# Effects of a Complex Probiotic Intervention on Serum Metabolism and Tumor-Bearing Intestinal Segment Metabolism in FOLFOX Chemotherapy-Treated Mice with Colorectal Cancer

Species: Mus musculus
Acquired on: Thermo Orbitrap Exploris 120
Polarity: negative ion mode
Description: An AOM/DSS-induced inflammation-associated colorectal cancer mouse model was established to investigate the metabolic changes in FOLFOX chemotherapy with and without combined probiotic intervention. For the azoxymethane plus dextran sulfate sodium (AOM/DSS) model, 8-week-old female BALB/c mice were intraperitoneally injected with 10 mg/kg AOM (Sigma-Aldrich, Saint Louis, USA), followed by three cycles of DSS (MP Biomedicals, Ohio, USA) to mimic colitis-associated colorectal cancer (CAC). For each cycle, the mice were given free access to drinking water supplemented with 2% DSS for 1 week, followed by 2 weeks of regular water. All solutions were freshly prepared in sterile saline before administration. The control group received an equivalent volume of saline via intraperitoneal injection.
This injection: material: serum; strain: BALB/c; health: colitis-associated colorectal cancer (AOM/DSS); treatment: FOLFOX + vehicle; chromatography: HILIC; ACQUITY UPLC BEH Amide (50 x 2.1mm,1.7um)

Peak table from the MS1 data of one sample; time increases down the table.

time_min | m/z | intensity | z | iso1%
2.89 | 195.050 | 1.1e5 | - | -
2.89 | 338.011 | 1.0e5 | - | -
2.89 | 1162.073 | 9.0e4 | - | -
2.89 | 541.264 | 7.5e4 | - | -
2.91 | 332.078 | 1.0e6 | - | -
2.91 | 211.039 | 8.1e5 | - | -
2.91 | 125.004 | 6.4e5 | - | -
2.91 | 286.059 | 5.8e5 | - | -
2.91 | 191.019 | 5.6e5 | - | -
2.91 | 521.032 | 4.8e5 | - | -
2.91 | 411.982 | 3.4e5 | - | -
2.91 | 896.073 | 3.3e5 | 1 | 40
2.91 | 271.154 | 3.2e5 | - | -
2.91 | 357.110 | 3.1e5 | - | -
2.91 | 787.030 | 3.1e5 | - | -
2.91 | 227.128 | 3.0e5 | - | -
2.91 | 185.021 | 3.0e5 | - | -
2.91 | 537.004 | 3.0e5 | - | -
2.91 | 166.028 | 2.8e5 | - | -
2.91 | 912.045 | 2.5e5 | - | -
2.91 | 662.015 | 2.2e5 | - | -
2.91 | 99.008 | 2.1e5 | - | -
2.91 | 379.067 | 1.9e5 | - | -
2.91 | 125.013 | 1.8e5 | - | -
2.91 | 789.029 | 1.6e5 | - | -
2.91 | 1146.101 | 1.6e5 | - | -
2.91 | 163.024 | 1.5e5 | - | -
2.91 | 183.138 | 1.5e5 | - | -
2.91 | 356.113 | 1.1e5 | - | -
2.91 | 166.017 | 8.4e4 | - | -
2.91 | 152.002 | 7.7e4 | - | -
2.91 | 194.012 | 5.5e4 | - | -
2.92 | 131.034 | 2.1e6 | 1 | 7
2.92 | 149.045 | 1.6e6 | 1 | 7
2.92 | 85.029 | 1.1e6 | - | -
2.92 | 181.028 | 1.0e6 | - | -
2.92 | 87.008 | 9.5e5 | - | -
2.92 | 124.012 | 8.7e5 | - | -
2.92 | 492.118 | 8.2e5 | 1 | 21
2.92 | 90.027 | 7.6e5 | - | -
2.92 | 95.013 | 6.2e5 | - | -
2.92 | 281.995 | 6.0e5 | - | -
2.92 | 695.174 | 5.2e5 | - | -
2.92 | 169.061 | 5.2e5 | - | -
2.92 | 359.118 | 4.6e5 | - | -
2.92 | 555.153 | 4.4e5 | 1 | 24
2.92 | 83.013 | 4.2e5 | - | -
2.92 | 226.082 | 2.9e5 | - | -
2.92 | 173.081 | 2.6e5 | - | -
2.92 | 124.016 | 2.5e5 | - | -
2.92 | 364.091 | 2.5e5 | - | -
2.92 | 349.124 | 2.3e5 | - | -
2.92 | 396.004 | 2.3e5 | - | -
2.92 | 491.122 | 2.2e5 | - | -
2.92 | 311.061 | 2.1e5 | - | -
2.92 | 123.996 | 2.1e5 | - | -
2.92 | 333.057 | 2.1e5 | - | -
2.92 | 155.046 | 2.0e5 | - | -
2.92 | 173.056 | 1.9e5 | - | -
2.92 | 554.156 | 1.8e5 | - | -
2.92 | 809.012 | 1.7e5 | - | -
2.92 | 147.029 | 1.7e5 | - | -
2.92 | 543.015 | 1.6e5 | - | -
2.92 | 537.232 | 1.6e5 | - | -
2.92 | 97.029 | 1.6e5 | - | -
2.92 | 122.975 | 1.6e5 | - | -
2.92 | 683.999 | 1.5e5 | - | -
2.92 | 190.071 | 1.4e5 | - | -
2.92 | 162.022 | 1.4e5 | - | -
2.92 | 553.227 | 1.3e5 | - | -
2.92 | 309.064 | 1.3e5 | - | -
2.92 | 91.028 | 1.3e5 | - | -
2.92 | 202.071 | 1.2e5 | - | -
2.92 | 89.020 | 1.2e5 | - | -
2.92 | 473.238 | 1.2e5 | - | -
2.92 | 94.980 | 9.1e4 | - | -
2.92 | 284.043 | 7.4e4 | - | -
2.92 | 188.056 | 7.4e4 | - | -
2.92 | 430.953 | 6.9e4 | - | -
2.92 | 413.289 | 6.5e4 | - | -
2.92 | 179.997 | 5.8e4 | - | -
2.92 | 251.095 | 5.7e4 | - | -
2.92 | 413.978 | 5.5e4 | - | -
2.92 | 329.247 | 5.3e4 | - | -
2.92 | 236.970 | 4.7e4 | - | -
2.93 | 326.108 | 1.5e6 | - | -
2.93 | 286.977 | 8.2e5 | - | -
2.93 | 546.171 | 6.9e5 | - | -
2.93 | 139.026 | 6.0e5 | - | -
2.93 | 206.010 | 5.3e5 | - | -
2.93 | 125.024 | 5.2e5 | - | -
2.93 | 221.066 | 4.9e5 | - | -
2.93 | 103.003 | 3.4e5 | - | -
2.93 | 558.985 | 2.6e5 | - | -
2.93 | 417.999 | 2.6e5 | - | -
2.93 | 105.019 | 2.6e5 | - | -
2.93 | 433.973 | 2.6e5 | - | -
2.93 | 172.061 | 1.7e5 | - | -
2.93 | 255.071 | 1.7e5 | - | -
2.93 | 116.928 | 1.6e5 | - | -
2.93 | 363.998 | 1.5e5 | - | -
2.93 | 89.028 | 1.4e5 | - | -
2.93 | 88.004 | 1.4e5 | - | -
2.93 | 185.056 | 1.3e5 | - | -
2.93 | 288.974 | 1.3e5 | - | -
2.93 | 133.014 | 1.2e5 | - | -
2.93 | 221.984 | 1.2e5 | - | -
2.93 | 99.045 | 1.1e5 | - | -
2.93 | 580.969 | 1.1e5 | - | -
2.93 | 328.235 | 9.0e4 | - | -
2.93 | 236.104 | 8.9e4 | - | -
2.93 | 142.014 | 8.8e4 | - | -
2.93 | 210.016 | 8.8e4 | - | -
2.93 | 158.045 | 8.5e4 | - | -
2.93 | 225.112 | 8.1e4 | - | -
2.93 | 204.087 | 8.1e4 | - | -
2.93 | 243.048 | 6.9e4 | - | -
2.94 | 141.016 | 2.1e6 | - | -
2.94 | 241.216 | 1.5e5 | - | -
2.94 | 269.138 | 1.5e5 | - | -
2.94 | 329.027 | 1.4e5 | - | -
2.94 | 202.026 | 1.2e5 | - | -
2.94 | 199.010 | 1.0e5 | - | -
2.94 | 291.026 | 8.2e4 | - | -
2.94 | 298.069 | 7.4e4 | - | -
2.94 | 512.141 | 6.2e4 | - | -
2.95 | 208.984 | 8.5e5 | - | -
2.95 | 261.027 | 4.9e5 | - | -
2.95 | 119.976 | 3.0e5 | - | -
2.95 | 427.125 | 2.5e5 | - | -
2.95 | 331.082 | 1.6e5 | - | -
2.95 | 171.040 | 1.4e5 | - | -
2.95 | 333.082 | 1.0e5 | - | -
2.95 | 425.123 | 5.1e4 | - | -
2.96 | 407.129 | 1.4e6 | 1 | 17
2.96 | 213.012 | 9.8e5 | - | -
2.96 | 275.031 | 7.1e5 | - | -
2.96 | 314.064 | 6.4e5 | 1 | 14
2.96 | 245.113 | 3.2e5 | - | -
2.96 | 102.056 | 3.2e5 | - | -
2.96 | 210.038 | 3.0e5 | - | -
2.96 | 466.136 | 2.6e5 | - | -
2.96 | 130.039 | 2.6e5 | - | -
2.96 | 286.024 | 2.4e5 | - | -
2.96 | 291.005 | 2.1e5 | - | -
2.96 | 365.088 | 1.8e5 | - | -
2.96 | 323.134 | 1.6e5 | - | -
2.96 | 155.001 | 1.6e5 | - | -
2.96 | 391.134 | 1.6e5 | - | -
2.96 | 216.062 | 1.4e5 | - | -
2.96 | 267.009 | 1.3e5 | - | -
2.96 | 134.865 | 1.1e5 | - | -
2.96 | 234.975 | 1.1e5 | - | -
2.96 | 402.088 | 1.0e5 | - | -
2.96 | 461.126 | 9.1e4 | - | -
2.96 | 410.093 | 8.6e4 | - | -
2.96 | 293.068 | 7.2e4 | - | -
2.96 | 443.114 | 6.8e4 | - | -
2.96 | 339.067 | 6.3e4 | - | -
2.96 | 219.006 | 5.8e4 | - | -
2.96 | 642.091 | 5.7e4 | 1 | 50
2.96 | 415.305 | 4.3e4 | - | -
2.97 | 146.965 | 2.2e6 | - | -
2.97 | 217.082 | 7.0e5 | - | -
2.97 | 325.087 | 6.7e5 | 1 | 11
2.97 | 192.033 | 5.9e5 | - | -
2.97 | 404.191 | 4.2e5 | - | -
2.97 | 274.060 | 3.7e5 | - | -
2.97 | 229.007 | 1.4e5 | - | -
2.97 | 258.082 | 1.1e5 | - | -
2.97 | 117.068 | 8.4e4 | - | -
2.97 | 153.030 | 8.1e4 | - | -
2.97 | 398.122 | 7.6e4 | - | -
2.97 | 219.048 | 6.1e4 | - | -
2.97 | 337.094 | 5.2e4 | - | -
2.97 | 118.992 | 3.9e4 | - | -
2.98 | 260.023 | 4.8e5 | - | -
2.98 | 378.240 | 1.4e5 | - | -
2.98 | 379.100 | 1.3e5 | - | -
2.98 | 116.077 | 1.3e5 | - | -
2.98 | 224.958 | 1.3e5 | - | -
2.98 | 297.978 | 7.9e4 | - | -
2.98 | 215.128 | 7.8e4 | - | -
2.98 | 259.056 | 6.4e4 | - | -
2.98 | 335.078 | 6.2e4 | - | -
2.98 | 112.988 | 4.6e4 | - | -
2.98 | 229.082 | 4.2e4 | - | -
3.00 | 736.915 | 9.9e5 | 2 | 68
3.00 | 766.925 | 9.1e5 | 2 | 78
3.00 | 735.907 | 5.0e5 | 2 | 70
3.00 | 765.918 | 5.0e5 | 2 | 83
3.00 | 162.939 | 2.3e5 | - | -
3.00 | 769.949 | 1.4e5 | - | -
3.00 | 326.144 | 1.3e5 | - | -
3.00 | 267.082 | 7.0e4 | - | -
3.01 | 180.066 | 8.4e5 | 1 | 21
3.01 | 255.071 | 5.9e5 | - | -
3.01 | 328.106 | 4.1e5 | - | -
3.01 | 135.029 | 2.7e5 | - | -
3.01 | 154.036 | 8.9e4 | - | -
